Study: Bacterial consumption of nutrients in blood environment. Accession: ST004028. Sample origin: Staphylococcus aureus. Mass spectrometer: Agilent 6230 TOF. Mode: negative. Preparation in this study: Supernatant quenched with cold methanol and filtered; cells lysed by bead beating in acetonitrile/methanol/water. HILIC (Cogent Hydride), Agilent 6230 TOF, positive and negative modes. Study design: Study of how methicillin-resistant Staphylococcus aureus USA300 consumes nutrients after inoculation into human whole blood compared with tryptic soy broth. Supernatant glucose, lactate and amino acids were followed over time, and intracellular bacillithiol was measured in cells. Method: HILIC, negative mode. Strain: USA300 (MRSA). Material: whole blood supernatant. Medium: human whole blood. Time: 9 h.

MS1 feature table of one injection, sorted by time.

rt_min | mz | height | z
12.89 | 424.892 | 7.7e3 | -
12.89 | 606.810 | 7.6e3 | -
12.89 | 444.874 | 6.6e3 | -
12.90 | 340.924 | 1.7e4 | -
12.90 | 318.919 | 9.3e3 | -
12.90 | 470.868 | 6.0e3 | -
12.90 | 528.844 | 5.9e3 | -
12.92 | 306.936 | 2.8e4 | -
12.94 | 239.943 | 8.5e3 | -
12.94 | 580.817 | 6.1e3 | -
12.95 | 360.913 | 8.3e3 | -
12.95 | 336.917 | 6.2e3 | -
12.97 | 356.915 | 1.6e4 | -
12.97 | 162.962 | 1.5e4 | -
12.97 | 270.946 | 1.1e4 | -
12.97 | 382.897 | 7.2e3 | -
12.97 | 223.948 | 7.1e3 | -
12.97 | 294.918 | 6.6e3 | -
12.97 | 366.917 | 6.6e3 | -
12.99 | 292.937 | 2.2e4 | -
12.99 | 136.998 | 8.2e3 | -
12.99 | 456.868 | 5.9e3 | -
13.00 | 250.945 | 3.1e4 | -
13.00 | 314.925 | 3.1e4 | 1
13.00 | 224.944 | 1.6e4 | -
13.00 | 358.921 | 1.1e4 | -
13.00 | 344.920 | 6.3e3 | -
13.02 | 326.920 | 1.1e4 | -
13.02 | 400.903 | 9.1e3 | -
13.02 | 408.889 | 8.5e3 | -
13.02 | 376.899 | 7.9e3 | -
13.02 | 246.941 | 7.0e3 | -
13.02 | 398.891 | 7.0e3 | -
13.02 | 544.836 | 6.8e3 | -
13.02 | 430.870 | 6.6e3 | -
13.02 | 470.856 | 6.1e3 | -
13.02 | 524.836 | 6.0e3 | -
13.02 | 322.918 | 5.9e3 | -
13.04 | 316.929 | 2.8e4 | -
13.04 | 249.955 | 2.2e4 | -
13.04 | 334.918 | 2.2e4 | -
13.04 | 324.927 | 1.9e4 | -
13.04 | 362.910 | 8.6e3 | -
13.04 | 299.933 | 8.4e3 | -
13.04 | 110.993 | 8.1e3 | -
13.04 | 460.865 | 7.3e3 | -
13.05 | 318.921 | 1.3e4 | -
13.05 | 175.966 | 9.9e3 | -
13.05 | 410.895 | 9.4e3 | -
13.07 | 394.895 | 8.4e3 | -
13.07 | 294.931 | 7.4e3 | -
13.07 | 444.868 | 5.9e3 | -
13.09 | 300.924 | 2.6e4 | -
13.09 | 232.945 | 2.1e4 | -
13.09 | 342.926 | 1.2e4 | -
13.09 | 302.917 | 9.7e3 | -
13.09 | 424.884 | 7.4e3 | -
13.09 | 236.965 | 6.6e3 | -
13.09 | 500.846 | 5.9e3 | -
13.10 | 1037.994 | 8.3e3 | -
13.10 | 959.994 | 6.8e3 | -
13.10 | 223.950 | 6.1e3 | -
13.14 | 362.906 | 7.6e3 | -
13.14 | 338.973 | 6.1e3 | -
13.14 | 366.911 | 6.0e3 | -
13.14 | 110.998 | 6.0e3 | -
13.14 | 182.984 | 5.9e3 | -
13.15 | 550.834 | 5.9e3 | -
13.17 | 331.922 | 6.1e3 | -
13.20 | 144.923 | 2.2e4 | -
13.20 | 296.950 | 6.5e3 | -
13.22 | 232.940 | 1.6e4 | -
13.25 | 262.925 | 8.6e3 | -
13.25 | 400.900 | 8.0e3 | -
13.25 | 410.894 | 7.6e3 | -
13.25 | 362.912 | 7.5e3 | -
13.29 | 1021.570 | 1.3e4 | -
13.29 | 196.952 | 8.0e3 | -
13.29 | 235.032 | 7.3e3 | -
13.29 | 424.891 | 6.3e3 | -
13.29 | 252.950 | 6.0e3 | -
13.32 | 466.867 | 6.7e3 | -
13.34 | 283.004 | 1.5e4 | -
13.34 | 326.914 | 8.6e3 | -
13.34 | 294.921 | 6.2e3 | -
13.34 | 299.931 | 5.9e3 | -
13.35 | 212.963 | 1.8e4 | -
13.35 | 113.599 | 6.9e3 | -
13.37 | 178.957 | 1.5e4 | -
13.37 | 1037.992 | 8.1e3 | -
13.39 | 196.949 | 1.0e4 | -
13.39 | 213.019 | 8.8e3 | -
13.39 | 466.874 | 6.4e3 | -
13.40 | 255.953 | 7.1e3 | -
13.40 | 205.960 | 6.3e3 | -
13.42 | 194.967 | 1.8e4 | -
13.42 | 232.932 | 1.7e4 | -
13.42 | 250.951 | 1.5e4 | -
13.42 | 216.947 | 9.4e3 | -
13.42 | 456.859 | 6.5e3 | -
